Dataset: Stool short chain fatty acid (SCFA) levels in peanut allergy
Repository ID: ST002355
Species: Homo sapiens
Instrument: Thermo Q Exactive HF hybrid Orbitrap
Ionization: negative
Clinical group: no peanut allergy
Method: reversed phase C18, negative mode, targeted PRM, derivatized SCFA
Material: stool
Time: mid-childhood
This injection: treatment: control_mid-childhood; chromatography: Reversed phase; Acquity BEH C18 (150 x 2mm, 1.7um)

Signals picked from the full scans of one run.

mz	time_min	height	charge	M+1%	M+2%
314.8512	8.32	4.2e3	-	-	-
309.1534	8.32	4.0e3	-	-	-
322.8933	8.32	3.9e3	-	-	-
237.9076	8.32	3.7e3	-	-	-
252.0126	8.33	1.5e4	-	-	-
228.1604	8.33	1.4e4	-	-	-
393.0824	8.33	1.2e4	-	-	-
293.8852	8.33	1.1e4	-	-	-
288.1103	8.33	8.8e3	-	-	-
307.8564	8.33	5.7e3	-	-	-
341.1065	8.33	4.4e3	-	-	-
369.8614	8.33	4.3e3	-	-	-
164.8948	8.33	4.2e3	-	-	-
182.8961	8.33	3.7e3	-	-	-
179.0344	8.33	4.4e3	-	-	-
191.9312	8.33	3.7e3	-	-	-
235.9901	8.34	8.9e3	-	-	-
174.9962	8.34	6.7e3	-	-	-
323.0574	8.34	6.6e3	-	-	-
181.0156	8.34	5.0e3	-	-	-
337.8892	8.34	5.0e3	-	-	-
207.9840	8.34	3.8e3	-	-	-
248.0679	8.34	5.6e3	-	-	-
249.0296	8.34	3.8e3	-	-	-
200.9328	8.35	7.3e3	-	-	-
321.9429	8.35	5.1e3	-	-	-
209.9351	8.35	1.0e4	-	-	-
256.0732	8.35	7.8e3	-	-	-
351.9011	8.35	4.7e3	-	-	-
242.8748	8.35	4.6e3	-	-	-
207.0508	8.35	3.8e3	-	-	-
280.0942	8.35	1.2e4	-	-	-
325.8625	8.35	7.8e3	-	-	-
469.9135	8.35	5.3e3	-	-	-
213.9184	8.35	4.9e3	-	-	-
222.8991	8.35	4.6e3	-	-	-
294.1100	8.35	4.0e3	-	-	-
240.9288	8.36	2.0e4	-	-	-
307.1416	8.36	8.1e3	-	-	-
411.1466	8.36	5.0e3	-	-	-
363.8762	8.36	4.6e3	-	-	-
209.8335	8.36	4.5e3	-	-	-
390.8750	8.36	3.8e3	-	-	-
463.1227	8.36	8.1e3	-	-	-
228.9940	8.36	6.6e3	-	-	-
174.0014	8.36	5.1e3	-	-	-
265.8902	8.37	1.1e4	-	-	-
184.8952	8.37	4.1e3	-	-	-
239.1288	8.37	3.9e3	-	-	-
196.9465	8.38	1.4e4	-	-	-
154.9228	8.38	1.3e4	-	-	-
453.1036	8.38	5.1e3	-	-	-
356.9245	8.38	4.0e3	-	-	-
241.8825	8.38	1.3e4	-	-	-
188.9327	8.38	7.5e3	-	-	-
468.8973	8.38	6.8e3	-	-	-
321.9040	8.38	6.1e3	-	-	-
385.1160	8.38	6.0e3	-	-	-
417.9255	8.38	4.7e3	-	-	-
345.8646	8.38	4.2e3	-	-	-
231.8713	8.38	4.1e3	-	-	-
267.0466	8.38	4.0e3	-	-	-
325.9014	8.39	1.1e4	-	-	-
329.1433	8.39	5.8e3	-	-	-
462.8797	8.39	4.1e3	-	-	-
182.8961	8.39	3.8e3	-	-	-
393.8501	8.39	3.8e3	-	-	-
385.9765	8.39	8.1e3	-	-	-
181.9371	8.39	4.9e3	-	-	-
298.9438	8.39	4.6e3	-	-	-
174.9258	8.39	3.8e3	-	-	-
255.8223	8.40	3.7e3	-	-	-
300.0993	8.40	1.9e4	1	20	-
357.1382	8.40	1.8e4	-	-	-
233.9467	8.40	9.4e3	-	-	-
257.1397	8.40	5.1e3	-	-	-
352.1748	8.40	4.1e3	-	-	-
154.0138	8.40	3.8e3	-	-	-
185.0814	8.41	7.0e3	-	-	-
352.8726	8.41	5.1e3	-	-	-
248.8910	8.41	4.7e3	-	-	-
237.9076	8.41	4.1e3	-	-	-
342.8251	8.41	4.0e3	-	-	-
207.8777	8.41	3.9e3	-	-	-
324.9429	8.41	3.7e3	-	-	-
237.8975	8.41	5.8e3	-	-	-
414.0926	8.41	4.5e3	-	-	-
379.1938	8.41	4.5e3	-	-	-
207.0660	8.42	4.9e3	-	-	-
321.9120	8.42	4.2e3	-	-	-
364.8783	8.42	5.7e3	-	-	-
181.9466	8.42	5.3e3	-	-	-
406.0875	8.42	4.9e3	-	-	-
429.1849	8.42	4.0e3	-	-	-
370.8868	8.43	6.5e3	-	-	-
315.1917	8.43	6.1e3	-	-	-
375.8444	8.43	3.8e3	-	-	-
259.1553	8.43	6.3e3	-	-	-
324.8825	8.43	4.5e3	-	-	-
434.9907	8.44	5.2e3	-	-	-
